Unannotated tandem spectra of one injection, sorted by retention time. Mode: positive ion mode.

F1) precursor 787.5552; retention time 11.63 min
```text
159.120 537
215.175 455
299.165 446
388.202 546
457.177 436
489.265 509
509.301 645
519.299 664
520.301 764
521.314 782
784.556 555
785.541 1000
785.581 518
786.051 618
```

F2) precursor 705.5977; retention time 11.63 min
```text
245.162 513
246.160 460
259.170 487
313.213 743
388.280 487
430.921 726
431.928 469
463.318 540
464.324 469
482.317 460
637.429 1000
687.561 478
688.557 611
702.393 478
```

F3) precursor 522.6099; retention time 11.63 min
```text
249.214 347
282.326 471
284.302 331
354.370 388
361.315 322
438.146 380
475.341 322
492.285 372
502.440 388
519.420 1000
519.825 355
520.333 355
520.576 355
520.637 339
```

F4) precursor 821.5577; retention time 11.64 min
```text
127.041 127
313.267 155
497.247 121
497.306 295
543.334 117
546.189 130
753.547 1000
754.547 904
755.552 357
757.899 221
775.521 121
779.106 125
818.510 127
818.589 134
```

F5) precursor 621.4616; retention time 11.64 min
```text
95.084 669
195.102 431
211.092 446
243.131 385
270.308 385
271.077 423
311.289 446
413.346 446
420.891 523
580.388 392
599.461 369
619.411 423
619.454 1000
619.497 492
```

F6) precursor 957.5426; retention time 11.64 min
```text
525.211 1000
526.213 504
527.215 277
543.222 233
545.225 213
555.183 182
573.198 194
587.216 174
629.209 187
659.227 204
753.550 216
754.547 177
911.502 157
938.505 206
```

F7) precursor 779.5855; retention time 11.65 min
```text
159.062 137
183.067 155
243.080 182
259.128 110
313.270 144
497.308 1000
498.311 504
499.311 188
523.323 419
525.329 119
617.515 132
775.531 421
776.555 212
777.548 847
```

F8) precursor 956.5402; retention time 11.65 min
```text
513.210 132
525.211 1000
526.217 412
527.208 370
555.185 172
556.184 132
587.209 189
628.212 142
629.218 121
646.224 153
753.541 204
754.550 144
836.506 187
954.554 144
```

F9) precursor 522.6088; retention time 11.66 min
```text
107.094 384
119.016 392
175.078 392
270.313 742
271.314 367
284.296 367
312.259 325
313.798 325
397.258 350
480.680 342
518.565 400
520.309 367
520.470 375
520.578 1000
```

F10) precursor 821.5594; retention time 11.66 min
```text
170.002 124
301.204 127
497.308 200
537.298 116
749.520 289
750.521 224
751.532 114
753.552 1000
754.555 504
755.560 209
756.566 135
817.505 129
819.490 146
821.566 241
```

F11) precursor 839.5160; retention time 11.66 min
```text
226.949 139
353.264 148
375.251 223
581.244 158
582.234 137
583.251 283
584.255 193
613.481 205
614.473 242
770.843 137
775.528 287
837.479 1000
837.605 135
837.672 182
```

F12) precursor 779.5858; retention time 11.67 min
```text
101.021 90
239.235 204
243.085 98
313.274 145
314.273 102
339.284 166
497.307 1000
498.311 414
523.323 627
524.325 225
617.514 95
775.544 158
776.538 158
777.550 454
```

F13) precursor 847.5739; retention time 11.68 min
```text
481.161 65
497.313 127
523.320 70
582.203 65
766.584 64
777.558 64
779.429 67
779.561 1000
780.565 574
781.572 160
803.548 77
814.610 57
844.068 84
844.112 65
```

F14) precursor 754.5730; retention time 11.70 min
```text
132.878 127
313.269 192
323.261 138
339.293 251
380.264 131
496.295 210
497.308 952
498.315 373
499.149 146
577.510 133
709.376 153
750.520 1000
751.531 520
752.534 288
```

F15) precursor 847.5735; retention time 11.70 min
```text
497.306 122
498.305 56
501.339 50
523.329 107
777.544 53
778.564 57
779.564 1000
780.566 539
781.568 182
782.575 39
801.558 59
844.086 47
844.597 52
845.558 47
```

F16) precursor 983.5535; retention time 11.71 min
```text
299.073 142
654.253 148
658.238 156
702.282 124
706.248 120
779.565 1000
780.568 424
781.567 270
801.548 178
847.562 150
848.548 120
937.514 296
981.561 174
983.560 120
```

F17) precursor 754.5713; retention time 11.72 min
```text
167.064 81
177.080 74
226.958 75
313.271 127
339.274 75
495.292 97
496.298 560
497.308 125
498.314 100
555.331 79
577.529 110
750.520 1000
751.524 502
752.518 296
```

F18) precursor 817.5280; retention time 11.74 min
```text
341.089 113
460.187 108
495.291 241
589.480 240
749.514 1000
750.521 462
751.525 260
753.537 159
771.498 181
813.615 106
814.612 106
815.492 141
815.601 137
815.664 104
```

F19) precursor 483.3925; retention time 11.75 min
```text
131.081 223
143.025 210
156.137 237
227.141 826
279.212 205
328.371 237
348.312 228
441.297 312
442.305 228
445.333 219
447.069 254
480.549 781
481.262 1000
481.552 692
```

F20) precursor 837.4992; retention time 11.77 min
```text
226.949 473
270.984 343
299.194 396
330.029 314
353.264 411
566.883 295
581.233 1000
583.246 923
584.256 802
585.251 353
614.482 333
702.855 522
833.571 304
835.522 522
```

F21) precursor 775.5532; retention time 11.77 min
```text
239.239 75
243.084 80
313.273 268
339.288 115
340.286 75
495.293 143
496.294 83
497.309 1000
498.311 144
521.311 147
523.324 681
524.324 109
525.338 72
773.513 69
```

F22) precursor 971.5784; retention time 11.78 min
```text
606.259 164
607.254 305
634.232 210
660.233 170
661.223 1000
662.229 395
693.258 419
696.263 156
837.476 361
838.476 218
885.555 277
886.568 355
905.475 168
967.544 164
```

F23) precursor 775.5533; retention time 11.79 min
```text
239.294 136
243.143 189
313.347 259
337.353 138
339.367 174
495.412 684
496.411 162
497.426 1000
498.430 167
521.433 353
522.435 165
523.449 430
577.658 111
773.706 148
```

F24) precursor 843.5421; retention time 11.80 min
```text
281.131 64
313.353 89
497.426 178
521.436 88
523.449 67
775.719 635
776.720 226
777.724 84
779.750 1000
780.752 315
781.738 81
839.678 93
840.702 119
841.702 132
```

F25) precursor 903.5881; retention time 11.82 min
```text
567.500 360
583.530 364
607.541 437
613.529 217
627.563 241
629.531 549
630.533 280
825.931 339
826.916 234
837.874 1000
838.876 353
839.877 283
885.976 853
886.975 413
```

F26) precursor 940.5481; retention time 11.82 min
```text
525.463 1000
526.465 606
527.467 231
573.505 193
586.489 219
587.492 406
601.515 384
602.520 173
660.555 231
805.962 475
806.964 440
837.907 168
838.920 282
938.997 317
```

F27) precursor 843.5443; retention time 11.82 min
```text
497.546 65
523.572 140
585.526 63
775.904 528
776.908 387
777.906 186
779.932 1000
780.938 260
781.939 76
797.885 91
833.682 60
839.891 67
839.978 64
840.891 98
```

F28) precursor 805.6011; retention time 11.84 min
```text
243.138 71
247.300 46
314.346 38
339.369 167
340.372 44
523.448 1000
524.454 394
525.458 96
544.881 47
644.684 35
790.809 52
802.837 37
803.695 56
803.750 58
```

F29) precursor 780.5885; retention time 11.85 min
```text
265.321 44
313.355 45
339.370 49
495.417 80
496.415 100
497.425 389
498.429 100
521.434 52
522.429 85
523.445 142
524.443 65
776.721 1000
777.726 518
778.728 187
```

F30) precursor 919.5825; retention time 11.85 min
```text
228.178 457
243.209 414
525.328 638
543.352 581
556.319 481
587.360 1000
591.402 638
613.414 405
641.412 786
642.414 486
643.421 695
644.431 524
852.838 400
917.793 591
```

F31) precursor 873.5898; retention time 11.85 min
```text
159.163 83
227.005 83
523.447 280
792.803 89
805.769 1000
806.778 741
807.147 76
807.786 247
808.770 128
869.920 134
870.883 153
871.772 86
871.868 92
871.916 94
```

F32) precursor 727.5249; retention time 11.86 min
```text
215.236 359
262.319 335
311.244 277
645.672 295
685.601 370
686.608 353
686.656 324
695.179 324
708.747 393
719.993 399
723.761 1000
724.763 468
725.689 445
725.987 295
```

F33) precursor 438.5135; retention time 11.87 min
```text
180.107 676
242.286 634
243.294 578
315.111 606
357.153 521
366.369 507
371.161 1000
430.843 549
436.209 888
```

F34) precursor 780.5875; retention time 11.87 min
```text
494.294 59
495.293 247
496.297 168
497.305 188
498.310 135
499.305 68
521.319 55
522.322 125
523.323 163
524.327 56
525.330 66
776.538 1000
777.542 674
778.540 278
```

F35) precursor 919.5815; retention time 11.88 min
```text
244.148 291
255.151 297
526.211 340
543.222 370
544.218 386
553.289 257
555.195 393
587.208 370
591.255 1000
641.259 921
642.257 469
646.229 327
779.560 422
780.572 277
```

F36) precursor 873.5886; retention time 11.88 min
```text
226.953 57
339.285 85
430.930 66
523.321 106
524.320 55
689.579 53
785.572 54
801.547 68
805.581 1000
806.583 453
807.583 206
808.582 60
827.568 58
871.714 59
```

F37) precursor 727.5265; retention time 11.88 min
```text
160.083 236
301.218 241
381.154 359
424.214 340
454.112 245
657.374 241
662.435 325
685.428 1000
686.438 585
687.435 307
719.336 293
723.584 434
725.411 293
725.577 278
```

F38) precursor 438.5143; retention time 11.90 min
```text
214.255 732
226.955 732
242.290 821
282.310 732
323.933 714
329.238 643
339.185 768
371.151 1000
396.426 643
403.279 821
421.247 679
436.225 804
```

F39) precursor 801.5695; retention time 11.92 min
```text
226.949 130
243.084 108
337.273 111
339.284 220
411.371 80
430.906 100
483.228 87
521.308 1000
522.311 408
523.320 978
524.333 109
798.568 87
799.501 127
799.565 119
```

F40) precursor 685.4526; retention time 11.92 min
```text
177.130 326
179.071 292
213.178 408
219.173 299
226.957 347
243.936 326
272.223 292
283.026 333
360.261 306
400.270 367
417.334 326
627.583 354
683.429 1000
683.485 429
```

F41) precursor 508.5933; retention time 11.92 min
```text
226.127 564
232.128 662
256.295 549
270.312 634
271.140 592
277.140 535
282.303 620
296.333 648
343.183 535
439.145 705
451.439 803
482.537 535
505.465 845
506.567 1000
```

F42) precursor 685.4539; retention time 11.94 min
```text
158.964 403
175.086 462
343.224 412
410.757 454
497.263 454
541.263 437
558.417 445
591.294 420
641.977 445
662.746 437
664.453 614
682.272 429
683.439 1000
683.515 949
```

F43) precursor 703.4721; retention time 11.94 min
```text
158.964 621
263.124 273
430.915 540
474.088 293
494.561 399
495.262 1000
551.336 535
607.379 288
663.457 470
664.456 389
686.564 283
699.485 338
699.987 404
701.479 273
```

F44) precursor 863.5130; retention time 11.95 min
```text
246.104 400
308.203 417
330.734 487
389.863 400
513.339 443
516.495 391
539.297 409
583.255 1000
607.244 400
608.252 548
664.456 487
672.639 469
776.523 730
801.558 443
```

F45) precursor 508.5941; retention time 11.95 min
```text
137.053 826
153.051 580
184.102 580
240.275 768
254.282 551
256.265 927
256.301 580
257.309 666
362.925 565
372.162 652
452.483 609
472.257 725
505.270 580
505.317 1000
```

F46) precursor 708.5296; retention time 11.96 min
```text
345.236 99
439.202 141
495.264 952
496.264 377
551.329 376
552.330 107
607.393 184
608.395 149
663.454 1000
664.452 504
665.448 86
705.464 109
705.579 200
706.578 149
```

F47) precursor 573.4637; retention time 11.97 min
```text
104.062 266
135.082 310
137.058 272
161.134 299
204.185 451
251.181 266
317.204 1000
318.213 283
492.392 277
554.661 272
570.437 745
570.510 468
570.616 370
571.422 261
```

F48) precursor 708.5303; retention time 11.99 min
```text
439.201 507
440.202 196
495.266 1000
496.267 527
497.272 119
551.328 679
552.333 301
553.334 151
607.391 242
663.451 992
664.455 458
665.458 120
705.569 88
706.577 87
```

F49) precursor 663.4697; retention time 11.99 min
```text
245.075 119
338.144 126
383.137 258
384.138 146
385.140 137
439.199 749
440.208 186
495.267 1000
496.268 446
497.263 197
551.320 215
552.324 197
607.387 350
608.394 184
```

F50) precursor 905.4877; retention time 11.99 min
```text
245.101 101
537.217 174
555.241 196
581.228 222
583.251 393
587.257 92
609.257 121
631.250 216
632.254 117
837.475 1000
838.477 496
839.483 183
840.477 112
903.558 280
```

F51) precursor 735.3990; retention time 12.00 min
```text
135.080 161
220.102 132
226.948 135
277.140 304
295.162 132
373.211 152
479.139 1000
480.139 296
481.136 510
482.134 307
515.361 146
664.456 208
732.825 285
733.535 144
```

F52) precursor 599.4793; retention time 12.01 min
```text
158.959 443
192.138 598
226.949 505
243.175 546
254.288 639
312.318 546
316.185 454
317.206 1000
318.210 865
340.196 526
596.391 546
596.593 690
597.457 546
597.512 845
```

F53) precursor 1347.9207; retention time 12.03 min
```text
362.921 26
568.209 31
685.436 1000
686.438 540
687.446 121
688.456 48
688.678 27
689.460 25
696.240 27
739.138 27
779.571 25
856.736 28
905.550 27
917.507 25
```

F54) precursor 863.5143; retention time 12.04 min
```text
201.118 412
202.126 427
202.160 397
227.004 706
579.578 419
583.387 1000
584.387 419
584.462 485
607.400 427
609.414 706
619.541 382
625.445 404
687.604 397
861.733 434
```

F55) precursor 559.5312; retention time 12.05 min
```text
192.877 512
199.135 500
216.977 1000
227.002 512
269.013 488
283.180 732
284.189 549
352.980 537
510.233 525
514.490 573
515.439 500
525.455 488
557.618 866
557.673 537
```

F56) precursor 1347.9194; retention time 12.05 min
```text
217.176 88
227.008 142
431.999 100
433.025 94
589.622 96
684.675 117
685.593 1000
685.701 129
686.606 334
686.749 100
687.613 102
688.613 100
722.269 109
905.680 88
```

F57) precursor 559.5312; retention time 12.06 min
```text
181.163 494
210.261 654
271.233 494
283.248 877
284.253 605
331.000 531
355.206 531
393.299 506
399.449 518
440.960 556
493.705 580
501.667 568
527.078 556
557.678 1000
```

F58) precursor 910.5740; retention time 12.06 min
```text
227.057 535
537.478 661
555.499 657
572.491 861
581.496 547
613.522 588
630.525 633
631.546 906
632.554 1000
838.880 641
839.884 730
906.886 478
907.906 527
908.961 800
```

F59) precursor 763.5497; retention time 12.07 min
```text
195.098 588
227.060 342
494.800 310
495.526 1000
496.525 412
509.548 562
602.772 273
685.768 294
694.766 310
728.360 294
729.346 380
760.908 289
760.988 321
761.843 417
```

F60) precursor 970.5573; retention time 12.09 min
```text
524.329 293
539.354 1000
540.355 645
541.352 311
555.317 294
601.372 686
602.372 380
643.379 326
660.388 241
661.383 231
669.416 241
763.700 259
837.679 754
838.679 301
```

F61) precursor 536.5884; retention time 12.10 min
```text
135.145 456
198.254 554
243.307 436
282.349 1000
299.213 465
382.387 465
411.000 505
436.190 535
441.260 485
465.460 456
489.461 525
531.031 515
534.722 821
534.960 456
```

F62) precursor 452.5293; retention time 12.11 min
```text
159.112 683
169.162 683
223.097 900
304.133 867
356.422 950
384.205 766
385.197 867
386.256 734
395.657 800
413.201 1000
413.276 850
419.239 717
422.984 766
449.268 983
```

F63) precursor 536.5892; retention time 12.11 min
```text
156.179 410
217.165 385
226.951 393
282.278 508
282.313 426
283.299 418
284.295 615
299.310 393
366.425 410
523.484 467
533.338 1000
533.384 558
533.441 492
534.335 410
```

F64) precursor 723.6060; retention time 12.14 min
```text
132.054 39
133.089 37
154.092 37
245.149 64
327.196 50
455.327 41
498.353 40
683.258 47
685.435 1000
686.433 431
687.438 37
719.816 75
721.459 57
721.577 135
```

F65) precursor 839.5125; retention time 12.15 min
```text
226.950 54
270.984 99
301.214 47
430.915 114
566.887 62
581.237 188
582.243 85
583.252 548
584.250 206
615.493 111
775.534 90
835.571 52
837.477 1000
837.592 76
```

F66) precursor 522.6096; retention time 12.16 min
```text
192.102 253
239.133 236
254.278 293
270.317 621
271.334 247
422.354 282
450.530 264
453.179 259
462.252 259
519.304 270
519.832 465
520.350 270
520.543 638
520.579 1000
```

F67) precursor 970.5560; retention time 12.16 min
```text
513.174 127
525.213 167
539.227 1000
540.232 332
541.234 298
542.216 125
601.229 605
602.232 188
643.238 134
660.248 145
763.533 127
837.469 174
893.505 241
967.566 135
```

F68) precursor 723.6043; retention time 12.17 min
```text
291.189 50
317.198 58
340.178 67
368.237 52
389.168 59
397.290 51
498.365 64
670.170 58
685.436 1000
686.438 273
687.437 111
719.819 82
721.466 51
721.585 86
```

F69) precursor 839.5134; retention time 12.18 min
```text
173.074 56
226.953 69
270.978 61
329.025 66
430.912 62
566.889 66
581.233 62
583.252 387
584.253 87
615.493 79
775.528 62
836.582 51
837.475 1000
837.635 70
```

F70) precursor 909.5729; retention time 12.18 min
```text
537.222 258
555.231 264
571.211 168
572.230 221
583.247 383
629.229 164
631.247 389
837.481 199
838.488 258
839.495 1000
840.500 570
841.490 285
907.480 555
907.555 240
```

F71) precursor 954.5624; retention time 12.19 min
```text
523.204 313
555.196 313
615.242 308
617.248 250
675.234 274
679.231 231
680.236 240
895.523 1000
896.526 353
897.525 351
898.522 257
950.570 238
951.589 269
952.581 483
```

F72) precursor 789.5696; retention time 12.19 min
```text
125.097 279
198.971 511
226.954 343
251.233 291
263.242 436
302.220 285
509.306 732
510.308 1000
511.238 430
521.304 489
679.575 285
746.841 285
787.536 413
787.697 378
```

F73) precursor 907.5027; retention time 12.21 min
```text
226.950 309
537.221 178
581.219 192
629.224 281
630.230 192
631.253 223
632.253 186
770.868 178
837.477 555
838.479 243
839.489 1000
840.495 237
903.566 250
905.466 278
```

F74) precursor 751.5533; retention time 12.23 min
```text
146.119 1000
159.135 338
195.007 444
203.146 391
325.076 368
351.248 421
421.254 398
466.539 384
484.286 489
495.290 391
709.369 669
711.377 879
747.845 639
749.504 910
```

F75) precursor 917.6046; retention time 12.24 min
```text
480.241 330
503.243 469
547.229 364
552.278 626
553.271 486
579.252 1000
606.258 306
607.258 758
639.280 490
640.277 517
641.262 418
851.485 344
852.495 527
885.549 561
```

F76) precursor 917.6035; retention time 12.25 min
```text
226.948 196
503.248 256
565.240 499
566.246 225
579.260 842
580.265 591
591.264 196
606.245 204
607.248 460
639.280 1000
640.283 268
800.542 218
885.552 257
886.562 228
```

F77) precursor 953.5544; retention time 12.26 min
```text
571.179 149
583.178 180
601.193 143
602.193 161
615.246 171
616.222 143
643.204 1000
644.205 648
645.207 268
646.211 147
675.233 397
677.235 166
949.580 192
950.574 167
```

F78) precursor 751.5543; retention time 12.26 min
```text
165.125 298
226.950 386
249.186 304
329.198 298
483.158 304
497.291 421
501.366 316
536.574 304
710.386 439
747.860 392
748.561 456
748.848 1000
749.513 596
749.855 327
```

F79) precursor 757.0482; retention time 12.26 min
```text
146.122 291
175.073 309
226.945 249
321.155 249
341.170 297
395.807 261
475.342 279
620.389 261
666.718 255
672.532 297
690.659 261
753.544 1000
754.546 739
755.534 406
```

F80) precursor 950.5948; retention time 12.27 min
```text
555.181 105
571.181 187
583.182 129
584.188 143
601.185 137
611.254 121
616.221 91
617.224 154
640.249 90
643.201 1000
644.205 534
675.225 331
676.231 229
677.231 219
```

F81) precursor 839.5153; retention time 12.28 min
```text
226.948 150
301.211 330
353.258 128
581.246 188
583.250 1000
584.258 361
585.240 148
618.504 166
634.877 181
756.527 122
775.518 131
775.544 135
836.615 142
837.478 857
```

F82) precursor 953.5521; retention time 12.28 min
```text
583.178 129
584.183 136
616.222 198
639.234 140
643.201 1000
644.204 615
645.202 312
646.222 133
675.231 561
676.226 272
677.225 172
679.235 111
889.496 109
950.572 122
```

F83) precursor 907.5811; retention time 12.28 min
```text
226.948 125
253.130 123
535.236 330
536.239 175
579.226 1000
580.227 453
583.249 123
611.239 222
629.259 481
630.265 301
839.495 655
840.493 210
841.479 136
842.491 139
```

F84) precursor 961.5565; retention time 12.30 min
```text
547.195 181
579.222 1000
580.224 647
581.222 234
591.196 97
623.210 903
624.214 553
625.213 284
626.214 103
651.205 956
652.208 387
653.200 269
682.226 269
683.229 252
```

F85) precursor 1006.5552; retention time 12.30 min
```text
555.191 146
557.186 33
601.229 1000
602.230 525
603.229 205
604.229 52
624.227 38
629.217 45
660.238 51
879.524 43
938.541 198
939.544 128
940.542 139
963.523 48
```

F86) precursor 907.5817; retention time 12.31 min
```text
253.135 275
461.187 151
535.231 443
536.235 161
551.232 205
561.212 151
579.225 1000
580.225 378
583.248 171
629.262 406
630.257 242
837.474 201
839.489 332
840.493 244
```

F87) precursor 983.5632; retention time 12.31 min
```text
580.228 111
583.251 165
584.241 120
603.245 118
607.260 183
617.225 134
623.226 152
629.233 156
645.219 1000
646.220 448
647.222 554
648.220 127
851.490 163
937.537 183
```

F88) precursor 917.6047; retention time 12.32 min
```text
480.248 183
503.244 374
552.271 413
565.243 535
566.250 292
579.260 981
580.264 451
606.247 216
607.253 616
608.255 229
639.281 1000
640.284 429
885.552 426
886.555 214
```

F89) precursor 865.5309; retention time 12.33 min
```text
173.150 158
242.927 177
270.980 252
301.179 177
329.033 195
509.218 192
519.453 162
583.251 1000
584.303 169
585.242 184
609.268 188
609.900 158
771.294 162
863.493 662
```

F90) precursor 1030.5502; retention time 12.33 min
```text
525.210 187
579.220 777
580.220 279
582.243 154
623.209 1000
624.215 514
625.207 490
651.209 521
652.207 375
653.212 299
682.221 316
683.233 338
961.517 402
962.532 197
```

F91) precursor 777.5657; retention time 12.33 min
```text
227.176 451
313.178 418
327.200 369
421.217 344
448.303 336
467.529 336
496.288 467
497.301 369
498.319 443
515.329 336
520.297 320
523.315 434
773.646 443
775.531 1000
```

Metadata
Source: Cyanobacteria
MS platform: maXis
Study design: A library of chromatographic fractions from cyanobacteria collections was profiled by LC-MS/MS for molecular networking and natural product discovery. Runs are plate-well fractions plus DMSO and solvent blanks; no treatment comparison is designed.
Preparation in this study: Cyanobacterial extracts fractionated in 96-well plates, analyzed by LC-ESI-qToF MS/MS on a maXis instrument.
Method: LC-ESI-qToF MS/MS, maXis
Study: Cyanobacteria
